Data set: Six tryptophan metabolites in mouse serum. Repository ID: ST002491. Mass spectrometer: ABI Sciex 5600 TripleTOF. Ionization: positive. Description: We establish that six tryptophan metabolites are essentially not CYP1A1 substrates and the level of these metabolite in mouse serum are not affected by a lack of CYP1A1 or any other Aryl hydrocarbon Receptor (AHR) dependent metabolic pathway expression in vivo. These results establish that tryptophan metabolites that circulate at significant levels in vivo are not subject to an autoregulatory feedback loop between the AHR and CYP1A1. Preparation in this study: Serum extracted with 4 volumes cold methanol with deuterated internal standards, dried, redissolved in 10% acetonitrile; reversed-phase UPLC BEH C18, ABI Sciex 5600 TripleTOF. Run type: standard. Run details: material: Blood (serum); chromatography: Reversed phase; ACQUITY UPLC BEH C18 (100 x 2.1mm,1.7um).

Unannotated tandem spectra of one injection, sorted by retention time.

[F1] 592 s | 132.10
No. M/Z INTENSITY
1 113.960 116
2 90.975 46
3 90.937 280
4 90.903 999
5 89.942 241
6 73.937 542
7 72.936 777
8 71.928 310
9 67.934 60
10 62.938 96
11 62.928 87
12 56.933 91
13 55.934 184

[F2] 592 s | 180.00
No. M/Z INTENSITY
1 120.956 999

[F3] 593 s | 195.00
No. M/Z INTENSITY
1 177.095 548
2 167.067 319
3 163.075 999
4 136.050 965
5 95.054 241
6 77.038 434

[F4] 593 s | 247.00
No. M/Z INTENSITY
1 228.883 999

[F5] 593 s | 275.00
No. M/Z INTENSITY
1 200.868 999

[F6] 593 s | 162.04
No. M/Z INTENSITY
1 116.069 684
2 98.960 64
3 88.076 61
4 73.028 999
5 70.063 120

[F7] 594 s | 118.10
No. M/Z INTENSITY
1 89.940 226
2 76.935 33
3 72.936 989
4 71.929 290
5 59.930 44
6 59.073 224
7 58.065 999
8 56.942 31
9 55.934 267

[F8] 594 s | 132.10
No. M/Z INTENSITY
1 114.967 27
2 113.966 293
3 103.953 178
4 90.941 345
5 90.903 999
6 89.946 71
7 73.937 535
8 72.934 726
9 71.929 364
10 62.929 384
11 56.934 151
12 55.938 56
13 55.931 37

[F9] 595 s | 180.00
No. M/Z INTENSITY
1 120.954 999

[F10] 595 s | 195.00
No. M/Z INTENSITY
1 177.091 203
2 167.074 296
3 165.072 392
4 163.074 999
5 136.048 400
6 121.029 252
7 108.046 317
8 77.042 335
9 77.037 301

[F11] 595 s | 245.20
No. M/Z INTENSITY
1 245.200 133
2 245.110 933
3 245.076 999

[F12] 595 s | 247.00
No. M/Z INTENSITY
1 229.102 776
2 202.876 365
3 174.860 170
4 172.864 337
5 172.850 168
6 124.090 999

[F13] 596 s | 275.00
No. M/Z INTENSITY
1 217.154 802
2 215.814 999
3 92.902 262

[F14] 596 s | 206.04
No. M/Z INTENSITY
1 206.083 999

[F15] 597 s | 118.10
No. M/Z INTENSITY
1 89.940 211
2 76.935 43
3 76.931 72
4 72.936 999
5 71.929 370
6 59.930 76
7 59.086 31
8 59.073 221
9 58.065 863
10 57.890 34
11 56.943 84
12 55.934 351

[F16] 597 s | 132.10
No. M/Z INTENSITY
1 113.960 52
2 113.956 103
3 103.955 99
4 90.940 173
5 90.902 999
6 89.940 200
7 73.937 489
8 72.935 966
9 71.929 294
10 62.927 350
11 56.936 73
12 55.938 36

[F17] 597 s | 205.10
No. M/Z INTENSITY
1 121.108 999

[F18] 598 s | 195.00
No. M/Z INTENSITY
1 163.081 999
2 136.044 365
3 135.043 546
4 121.037 517
5 119.083 171
6 79.054 278
7 77.035 824

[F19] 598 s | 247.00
No. M/Z INTENSITY
1 247.162 559
2 247.130 585
3 247.097 999
4 247.075 203
5 246.889 152

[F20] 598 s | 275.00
No. M/Z INTENSITY
1 200.863 999
2 157.059 883

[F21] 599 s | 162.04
No. M/Z INTENSITY
1 144.066 60
2 116.071 499
3 73.028 999
4 70.066 168

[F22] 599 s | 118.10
No. M/Z INTENSITY
1 89.941 222
2 76.934 23
3 72.936 789
4 71.929 251
5 59.930 59
6 59.074 239
7 58.064 999
8 55.934 290

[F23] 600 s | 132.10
No. M/Z INTENSITY
1 132.098 36
2 113.955 287
3 103.954 129
4 103.942 97
5 90.950 60
6 90.939 181
7 90.902 999
8 89.943 330
9 73.938 512
10 72.936 617
11 72.930 286
12 71.927 465
13 62.929 500
14 55.935 408

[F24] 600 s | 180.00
No. M/Z INTENSITY
1 138.958 999

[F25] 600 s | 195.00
No. M/Z INTENSITY
1 177.127 417
2 167.105 607
3 167.077 809
4 165.064 201
5 163.081 999
6 136.048 365
7 135.111 727
8 134.093 544
9 123.079 694
10 121.028 172
11 109.955 492
12 95.045 305
13 77.039 412

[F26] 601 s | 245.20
No. M/Z INTENSITY
1 126.971 999

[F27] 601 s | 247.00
No. M/Z INTENSITY
1 205.866 999
2 172.858 687

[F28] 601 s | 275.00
No. M/Z INTENSITY
1 247.080 632
2 201.080 999
3 201.071 228
4 157.061 739
5 140.072 63
6 113.026 114
7 111.008 282
8 108.993 112

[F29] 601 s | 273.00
No. M/Z INTENSITY
1 245.104 999
2 165.061 182
3 155.089 88
4 130.922 324

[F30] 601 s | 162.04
No. M/Z INTENSITY
1 134.082 23
2 134.069 70
3 133.061 209
4 131.931 69
5 116.073 350
6 115.966 43
7 73.029 999
8 70.064 151

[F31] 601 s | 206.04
No. M/Z INTENSITY
1 146.898 999
2 72.937 939

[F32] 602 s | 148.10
No. M/Z INTENSITY
1 61.928 999

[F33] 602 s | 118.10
No. M/Z INTENSITY
1 89.941 290
2 76.938 21
3 76.925 28
4 72.937 999
5 71.930 408
6 59.074 240
7 58.065 962
8 55.933 245

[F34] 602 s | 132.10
No. M/Z INTENSITY
1 113.957 545
2 103.960 177
3 90.940 199
4 90.903 746
5 89.941 88
6 73.938 447
7 72.934 999
8 71.937 39
9 71.929 259
10 62.980 111
11 62.928 271
12 55.933 139

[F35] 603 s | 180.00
No. M/Z INTENSITY
1 133.081 349
2 120.955 999
3 73.027 388

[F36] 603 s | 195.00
No. M/Z INTENSITY
1 177.129 673
2 163.084 161
3 163.070 484
4 151.032 621
5 123.082 421
6 121.028 417
7 108.055 526
8 95.054 123
9 93.036 122
10 91.058 362
11 77.040 999
12 57.068 382

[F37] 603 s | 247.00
No. M/Z INTENSITY
1 172.856 262
2 124.085 999

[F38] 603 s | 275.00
No. M/Z INTENSITY
1 201.084 138
2 157.054 999
3 113.027 310

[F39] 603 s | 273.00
No. M/Z INTENSITY
1 67.057 999

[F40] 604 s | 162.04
No. M/Z INTENSITY
1 146.101 27
2 144.068 81
3 134.075 156
4 116.072 354
5 73.028 999
6 70.065 240

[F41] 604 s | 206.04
No. M/Z INTENSITY
1 206.104 999

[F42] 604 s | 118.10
No. M/Z INTENSITY
1 89.940 285
2 76.934 24
3 72.937 999
4 71.928 344
5 61.925 21
6 59.929 52
7 59.073 329
8 58.065 854
9 56.942 34
10 56.049 30
11 55.934 420

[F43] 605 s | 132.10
No. M/Z INTENSITY
1 113.957 63
2 113.947 94
3 103.955 210
4 90.940 243
5 90.905 836
6 89.937 265
7 73.937 384
8 72.936 999
9 71.929 350
10 62.990 94
11 62.978 94
12 62.928 490
13 56.933 67
14 55.935 356

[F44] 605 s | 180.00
No. M/Z INTENSITY
1 138.961 999
2 120.955 186
3 120.948 559

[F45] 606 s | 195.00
No. M/Z INTENSITY
1 163.075 999
2 149.057 306
3 135.115 73
4 135.046 218
5 95.055 183
6 91.053 358
7 77.035 549

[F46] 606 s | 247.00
No. M/Z INTENSITY
1 229.089 905
2 172.861 393
3 124.089 999

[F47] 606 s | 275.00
No. M/Z INTENSITY
1 219.102 999
2 201.076 638
3 113.026 478

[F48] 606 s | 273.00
No. M/Z INTENSITY
1 213.106 999

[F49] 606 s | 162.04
No. M/Z INTENSITY
1 146.094 58
2 120.081 78
3 116.073 470
4 98.962 178
5 73.027 999
6 70.067 305
7 57.932 73

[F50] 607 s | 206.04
No. M/Z INTENSITY
1 206.098 999

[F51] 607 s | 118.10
No. M/Z INTENSITY
1 89.938 288
2 76.932 70
3 72.937 903
4 71.929 471
5 61.929 27
6 59.928 56
7 59.073 228
8 58.064 999
9 56.942 58
10 55.934 277

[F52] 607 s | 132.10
No. M/Z INTENSITY
1 113.956 311
2 103.954 157
3 90.941 65
4 90.902 999
5 89.940 148
6 73.938 335
7 72.947 29
8 72.939 139
9 72.932 216
10 71.930 167
11 62.929 213
12 56.935 53
13 55.934 90

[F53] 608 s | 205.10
No. M/Z INTENSITY
1 158.961 367
2 149.026 711
3 130.929 999
4 77.040 255
5 72.934 497
6 55.933 218

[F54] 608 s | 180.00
No. M/Z INTENSITY
1 165.087 875
2 120.957 999
3 60.987 355

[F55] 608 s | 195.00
No. M/Z INTENSITY
1 177.128 154
2 177.092 103
3 167.090 100
4 167.068 999
5 163.075 790
6 149.067 189
7 123.080 343
8 89.061 292
9 77.033 237
10 67.052 63

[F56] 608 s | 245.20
No. M/Z INTENSITY
1 202.075 999

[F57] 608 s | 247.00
No. M/Z INTENSITY
1 177.860 999
2 173.099 246
3 124.086 209

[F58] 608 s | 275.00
No. M/Z INTENSITY
1 201.076 999

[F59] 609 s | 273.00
No. M/Z INTENSITY
1 254.869 999

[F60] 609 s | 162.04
No. M/Z INTENSITY
1 147.100 64
2 146.097 43
3 121.134 78
4 117.937 58
5 116.077 78
6 116.069 328
7 73.028 999
8 72.041 30
9 70.063 118

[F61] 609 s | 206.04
No. M/Z INTENSITY
1 160.095 999
2 73.029 675

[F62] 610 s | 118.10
No. M/Z INTENSITY
1 100.944 27
2 89.939 324
3 76.929 125
4 72.936 999
5 71.928 481
6 61.925 57
7 59.932 21
8 59.073 356
9 58.065 987
10 56.942 60
11 56.049 27
12 55.934 362

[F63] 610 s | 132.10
No. M/Z INTENSITY
1 113.961 246
2 102.953 110
3 90.941 388
4 90.915 116
5 90.902 924
6 89.956 77
7 89.940 39
8 89.933 51
9 73.937 754
10 72.937 999
11 71.929 618
12 62.934 54
13 62.929 250
14 56.934 61
15 55.934 255

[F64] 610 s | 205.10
No. M/Z INTENSITY
1 149.019 999

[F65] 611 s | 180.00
No. M/Z INTENSITY
1 138.958 238
2 120.949 999

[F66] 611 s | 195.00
No. M/Z INTENSITY
1 177.092 215
2 163.078 999
3 149.134 197
4 121.031 89
5 108.048 168
6 105.030 124
7 95.051 236
8 77.039 301

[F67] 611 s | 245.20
No. M/Z INTENSITY
1 245.141 363
2 245.117 363
3 245.091 999
4 245.070 695

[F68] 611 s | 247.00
No. M/Z INTENSITY
1 246.999 939
2 124.094 999

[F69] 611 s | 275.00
No. M/Z INTENSITY
1 256.848 349
2 233.849 999

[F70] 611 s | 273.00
No. M/Z INTENSITY
1 164.872 999

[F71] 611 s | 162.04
No. M/Z INTENSITY
1 133.062 57
2 116.070 253
3 91.050 32
4 73.028 999
5 70.063 139

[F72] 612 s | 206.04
No. M/Z INTENSITY
1 122.101 999

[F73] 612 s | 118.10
No. M/Z INTENSITY
1 89.939 169
2 76.931 65
3 72.937 999
4 71.929 333
5 59.929 28
6 59.074 155
7 58.065 934
8 55.933 359

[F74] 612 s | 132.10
No. M/Z INTENSITY
1 113.959 154
2 113.952 58
3 103.952 55
4 90.939 485
5 90.902 909
6 89.938 435
7 73.937 982
8 72.938 999
9 71.929 617
10 63.922 58
11 62.978 86
12 62.929 461
13 56.935 150
14 55.935 521
